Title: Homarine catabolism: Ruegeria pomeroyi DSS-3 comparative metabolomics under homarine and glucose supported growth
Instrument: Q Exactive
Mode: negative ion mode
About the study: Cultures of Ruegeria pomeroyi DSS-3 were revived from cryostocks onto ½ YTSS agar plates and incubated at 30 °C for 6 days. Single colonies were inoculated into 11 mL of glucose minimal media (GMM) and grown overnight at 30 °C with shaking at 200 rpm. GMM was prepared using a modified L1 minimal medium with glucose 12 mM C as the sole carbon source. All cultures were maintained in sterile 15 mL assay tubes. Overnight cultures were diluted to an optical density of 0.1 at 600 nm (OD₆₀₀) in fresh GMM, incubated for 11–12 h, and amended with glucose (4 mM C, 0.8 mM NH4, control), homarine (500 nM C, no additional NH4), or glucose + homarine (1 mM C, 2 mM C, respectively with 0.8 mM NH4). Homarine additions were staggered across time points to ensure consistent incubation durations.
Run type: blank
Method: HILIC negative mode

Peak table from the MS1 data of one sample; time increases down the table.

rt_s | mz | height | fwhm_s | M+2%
828 | 473.2820 | 4.6e4 | 14 | -
828 | 116.9584 | 4.3e4 | 22 | -
828 | 210.0779 | 3.7e4 | 12 | -
828 | 191.0568 | 3.6e4 | 17 | -
828 | 61.0256 | 3.4e4 | 20 | -
828 | 143.0703 | 3.3e4 | 9 | -
829 | 158.0462 | 3.3e4 | 17 | -
830 | 172.9760 | 3.8e4 | 21 | -
830 | 283.6297 | 3.4e4 | 21 | -
831 | 95.9789 | 3.1e5 | 6 | -
831 | 66.0084 | 2.1e5 | 6 | -
831 | 161.0458 | 6.4e4 | 13 | -
831 | 94.0285 | 5.0e4 | 13 | -
831 | 138.0298 | 4.9e4 | 41 | -
833 | 61.0158 | 4.4e4 | 7 | -
833 | 82.9596 | 3.5e4 | 14 | -
834 | 224.9058 | 6.8e4 | 8 | -
835 | 94.9918 | 3.8e4 | 9 | -
836 | 165.0772 | 5.0e4 | 9 | -
836 | 236.9115 | 3.9e4 | 10 | -
837 | 158.9336 | 9.4e4 | 14 | -
837 | 260.8731 | 5.6e4 | 6 | -
838 | 238.8910 | 1.0e5 | 12 | -
838 | 160.9534 | 4.1e4 | 5 | -
838 | 95.9749 | 4.0e4 | 18 | -
839 | 270.9253 | 3.4e5 | 7 | -
839 | 336.8587 | 1.5e5 | 10 | -
839 | 149.0081 | 1.3e5 | 6 | -
839 | 238.8785 | 5.7e4 | 10 | -
840 | 252.9144 | 3.0e5 | 6 | -
840 | 176.9324 | 1.2e5 | 10 | -
840 | 358.8409 | 6.5e4 | 8 | -
840 | 336.8466 | 5.7e4 | 11 | -
840 | 492.8791 | 5.3e4 | 6 | -
841 | 528.9503 | 8.1e4 | 9 | -
841 | 232.8740 | 5.9e4 | 6 | -
842 | 61.0162 | 1.3e5 | 11 | -
843 | 218.9048 | 7.2e4 | 6 | -
844 | 61.0016 | 2.5e5 | 8 | -
844 | 61.0031 | 1.1e5 | 12 | -
844 | 171.0667 | 1.9e5 | 27 | -
844 | 97.9787 | 1.5e5 | 9 | -
844 | 409.0009 | 1.3e5 | 11 | -
844 | 135.0553 | 8.7e4 | 7 | -
844 | 129.0909 | 7.4e4 | 7 | -
844 | 156.9259 | 5.3e4 | 8 | -
845 | 121.0508 | 2.1e5 | 24 | -
845 | 138.0662 | 1.9e5 | 3 | -
845 | 69.0081 | 1.6e5 | 11 | -
845 | 162.0664 | 1.3e5 | 17 | -
845 | 114.0184 | 1.2e5 | 5 | -
845 | 171.1380 | 7.7e4 | 10 | -
846 | 142.9721 | 2.7e5 | 10 | -
846 | 157.1224 | 1.3e5 | 142 | -
847 | 238.9445 | 3.3e5 | 6 | -
847 | 73.0282 | 1.8e5 | 8 | -
847 | 143.1067 | 1.2e5 | 10 | -
847 | 506.9687 | 7.7e4 | 5 | -
848 | 141.0004 | 1.1e5 | 6 | -
850 | 131.0352 | 3.1e5 | 28 | -
850 | 61.1153 | 3.0e5 | 13 | -
850 | 118.0398 | 3.0e5 | 5 | -
850 | 65.9973 | 2.9e5 | 14 | -
851 | 97.2065 | 2.2e5 | 14 | -
851 | 96.7121 | 2.0e5 | 16 | -
851 | 214.0802 | 1.6e5 | 20 | -
852 | 216.8964 | 2.9e5 | 11 | -
852 | 330.8416 | 2.6e5 | 8 | -
853 | 226.8220 | 2.8e5 | 15 | -
854 | 152.9166 | 2.9e5 | 13 | -
854 | 314.8766 | 2.8e5 | 12 | -
854 | 232.8830 | 1.6e5 | 14 | -
855 | 91.0208 | 1.7e5 | 36 | -
857 | 73.0282 | 1.8e5 | 8 | -
859 | 115.0752 | 1.9e5 | 87 | -
860 | 141.0005 | 8.2e4 | 39 | -
861 | 98.0235 | 1.7e5 | 10 | -
862 | 148.0506 | 3.4e5 | 9 | -
862 | 136.0505 | 3.2e5 | 9 | -
862 | 123.0552 | 2.6e5 | 12 | -
862 | 121.0508 | 2.0e5 | 11 | -
862 | 138.0662 | 1.6e5 | 13 | -
864 | 61.1154 | 2.5e5 | 11 | -
864 | 528.9501 | 8.5e4 | 7 | -
865 | 154.9647 | 2.4e5 | 8 | -
865 | 409.0010 | 1.3e5 | 7 | -
865 | 134.0713 | 8.4e4 | 6 | -
865 | 117.0910 | 7.0e4 | 5 | -
865 | 98.9653 | 6.6e4 | 6 | -
865 | 190.0730 | 5.5e4 | 9 | -
865 | 171.1381 | 5.2e4 | 6 | -
866 | 336.8587 | 1.1e5 | 8 | -
866 | 176.9320 | 1.1e5 | 26 | -
866 | 156.9713 | 7.3e4 | 6 | -
866 | 330.8416 | 5.9e4 | 5 | -
866 | 138.9365 | 4.5e4 | 6 | -
867 | 270.9253 | 3.2e5 | 4 | -
867 | 252.9146 | 3.1e5 | 5 | -
867 | 100.9448 | 6.0e4 | 29 | -
867 | 232.8740 | 5.3e4 | 6 | -
867 | 336.8467 | 5.2e4 | 5 | -
867 | 77.9683 | 4.7e4 | 6 | -
868 | 133.0130 | 9.3e4 | 13 | -
868 | 80.9155 | 5.3e4 | 3 | -
868 | 68.9945 | 4.9e4 | 62 | -
868 | 115.0025 | 4.8e4 | 9 | -
868 | 95.9749 | 4.1e4 | 9 | -
869 | 136.9389 | 1.4e5 | 13 | -
869 | 238.8910 | 9.4e4 | 11 | -
869 | 203.0560 | 4.3e4 | 4 | -
871 | 260.8732 | 5.4e4 | 9 | -
872 | 293.1759 | 8.7e4 | 41 | -
872 | 105.9347 | 3.5e4 | 26 | -
873 | 61.0174 | 9.5e4 | 5 | -
874 | 115.0389 | 7.3e4 | 21 | -
875 | 237.1241 | 7.9e4 | 76 | -
875 | 224.9059 | 5.1e4 | 38 | -
876 | 133.0131 | 7.7e4 | 28 | -
876 | 151.0614 | 3.9e4 | 7 | -
877 | 96.9762 | 2.1e5 | 208 | -
877 | 158.9336 | 1.1e5 | 45 | -
880 | 74.9925 | 2.6e5 | 26 | -
880 | 120.0191 | 5.1e4 | 54 | -
880 | 94.0034 | 4.5e4 | 6 | -
880 | 160.0619 | 4.5e4 | 14 | -
880 | 139.9744 | 3.6e4 | 17 | -
881 | 228.0886 | 4.7e4 | 8 | -
881 | 107.0370 | 4.0e4 | 9 | -
882 | 100.9843 | 1.3e5 | 54 | -
882 | 189.0398 | 9.4e4 | 11 | -
883 | 173.9566 | 1.3e5 | 127 | -
883 | 90.0085 | 1.2e5 | 14 | -
883 | 200.0936 | 5.4e4 | 58 | -
883 | 119.0603 | 5.2e4 | 39 | -
883 | 243.0997 | 4.7e4 | 11 | -
883 | 100.0028 | 3.8e4 | 29 | -
883 | 230.1043 | 3.7e4 | 20 | -
883 | 188.0570 | 3.5e4 | 17 | -
883 | 176.0820 | 3.3e4 | 11 | -
883 | 158.0716 | 3.2e4 | 5 | -
884 | 232.9243 | 9.5e4 | 121 | -
884 | 239.1399 | 3.5e4 | 21 | -
884 | 157.0109 | 3.3e4 | 8 | -
885 | 136.9389 | 1.0e5 | 46 | -
885 | 242.9041 | 4.4e4 | 16 | -
886 | 140.9644 | 8.0e4 | 16 | -
886 | 174.0776 | 4.2e4 | 19 | -
887 | 112.0391 | 3.5e4 | 16 | -
888 | 191.0931 | 4.8e4 | 54 | -
888 | 61.0042 | 3.8e4 | 7 | -
889 | 61.0163 | 7.5e4 | 10 | -
889 | 192.9098 | 5.5e4 | 44 | -
890 | 131.0353 | 2.9e5 | 15 | -
890 | 122.0348 | 2.1e5 | 20 | -
890 | 108.0191 | 1.0e5 | 15 | -
890 | 89.0132 | 6.0e4 | 25 | -
890 | 108.0384 | 5.9e4 | 17 | -
890 | 225.0889 | 5.7e4 | 39 | -
890 | 196.0622 | 5.6e4 | 16 | -
890 | 191.0567 | 4.8e4 | 92 | -
890 | 204.0884 | 4.8e4 | 7 | -
890 | 151.0614 | 4.4e4 | 12 | -
890 | 135.0665 | 4.4e4 | 11 | -
890 | 183.0668 | 4.4e4 | 42 | -
890 | 110.0235 | 4.2e4 | 19 | -
890 | 200.0572 | 4.0e4 | 6 | -
890 | 61.0262 | 4.0e4 | 22 | -
890 | 156.0557 | 3.7e4 | 52 | -
890 | 128.0090 | 3.6e4 | 17 | -
891 | 69.0081 | 7.9e4 | 38 | -
891 | 135.0302 | 4.0e4 | 11 | -
891 | 166.0534 | 1.4e5 | 160 | -
891 | 174.9538 | 9.1e4 | 42 | -
891 | 179.0566 | 4.4e4 | 20 | -
891 | 142.0400 | 3.7e4 | 33 | -
893 | 175.0240 | 1.7e5 | 11 | -
893 | 78.9176 | 4.5e4 | 31 | -
893 | 134.9595 | 3.9e4 | 38 | -
894 | 154.9464 | 3.4e5 | 169 | -
894 | 74.9925 | 2.8e5 | 11 | -
894 | 61.0007 | 2.0e5 | 9 | -
894 | 96.9836 | 6.7e4 | 111 | -
894 | 61.0048 | 4.5e4 | 22 | -
895 | 76.0027 | 4.2e4 | 15 | -
896 | 61.0167 | 9.2e4 | 9 | -
897 | 146.0543 | 3.3e4 | 9 | -
900 | 155.9460 | 5.4e4 | 23 | -
900 | 129.0546 | 3.7e4 | 35 | -
900 | 209.0087 | 3.2e4 | 7 | -
901 | 184.0621 | 5.0e4 | 37 | -
901 | 199.0619 | 3.4e4 | 4 | -
902 | 156.8939 | 4.7e4 | 20 | -
903 | 240.8704 | 1.8e5 | 24 | -
903 | 234.8717 | 1.1e5 | 25 | -
904 | 98.9478 | 1.7e5 | 165 | -
904 | 236.8700 | 6.7e4 | 26 | -
904 | 159.8930 | 4.3e4 | 25 | -
904 | 174.0775 | 4.0e4 | 14 | -
905 | 61.0006 | 2.4e5 | 30 | -
905 | 237.8708 | 1.2e5 | 24 | -
